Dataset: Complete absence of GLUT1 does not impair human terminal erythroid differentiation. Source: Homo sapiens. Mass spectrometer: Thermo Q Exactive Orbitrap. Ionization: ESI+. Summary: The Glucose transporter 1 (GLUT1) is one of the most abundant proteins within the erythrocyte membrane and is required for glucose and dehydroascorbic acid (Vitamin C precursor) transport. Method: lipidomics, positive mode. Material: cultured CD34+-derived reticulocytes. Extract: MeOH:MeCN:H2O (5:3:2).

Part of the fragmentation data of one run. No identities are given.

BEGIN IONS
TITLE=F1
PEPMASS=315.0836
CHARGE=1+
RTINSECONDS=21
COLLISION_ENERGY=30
255.112 402
196.878 999
180.902 247
150.977 833
100.884 202
80.948 626
76.919 192
59.061 935
END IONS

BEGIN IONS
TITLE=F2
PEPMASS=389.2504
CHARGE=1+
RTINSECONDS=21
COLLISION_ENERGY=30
389.251 999
372.090 44
288.859 70
269.099 35
186.995 92
186.912 38
152.112 36
104.992 197
92.104 67
82.945 49
END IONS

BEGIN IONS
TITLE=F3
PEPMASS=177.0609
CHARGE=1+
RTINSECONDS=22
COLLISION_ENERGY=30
177.061 999
149.024 83
121.065 80
92.104 253
81.869 48
END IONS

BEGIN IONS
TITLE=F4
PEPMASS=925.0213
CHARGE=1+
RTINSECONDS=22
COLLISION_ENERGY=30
510.872 331
349.266 383
308.819 340
268.998 999
188.968 369
186.995 569
172.870 304
69.917 268
END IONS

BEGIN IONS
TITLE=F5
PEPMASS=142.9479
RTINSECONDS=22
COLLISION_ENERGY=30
142.948 620
125.096 35
124.938 999
118.967 27
97.880 20
97.101 38
92.104 26
82.945 63
END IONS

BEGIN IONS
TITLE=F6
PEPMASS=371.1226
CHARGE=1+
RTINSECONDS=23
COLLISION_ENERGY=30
371.122 999
285.008 116
271.106 55
229.997 153
196.877 88
180.903 60
174.997 157
132.923 48
119.010 52
91.058 63
83.044 53
80.112 45
78.956 62
70.952 47
54.917 41
END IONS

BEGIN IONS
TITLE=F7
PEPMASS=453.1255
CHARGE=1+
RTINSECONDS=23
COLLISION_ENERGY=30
385.302 48
371.123 999
355.149 233
333.165 58
328.885 50
142.948 100
128.012 43
92.103 57
END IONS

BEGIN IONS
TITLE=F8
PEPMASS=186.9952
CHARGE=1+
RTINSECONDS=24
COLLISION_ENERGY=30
104.993 999
END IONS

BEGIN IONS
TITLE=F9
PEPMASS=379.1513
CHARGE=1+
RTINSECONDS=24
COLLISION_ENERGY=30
379.151 542
320.158 999
207.126 319
155.084 319
96.922 380
92.105 393
END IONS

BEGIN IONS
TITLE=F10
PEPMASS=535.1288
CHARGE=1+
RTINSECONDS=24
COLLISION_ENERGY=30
428.271 694
371.124 999
366.148 687
343.182 815
100.036 613
56.981 590
54.894 600
END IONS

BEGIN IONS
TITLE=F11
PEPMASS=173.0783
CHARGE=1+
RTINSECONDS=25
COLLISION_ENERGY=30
173.078 999
92.104 52
90.977 49
END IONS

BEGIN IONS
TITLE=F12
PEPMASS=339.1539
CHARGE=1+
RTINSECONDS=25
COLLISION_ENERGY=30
339.154 703
283.091 34
282.083 27
266.126 30
77.969 23
62.983 999
END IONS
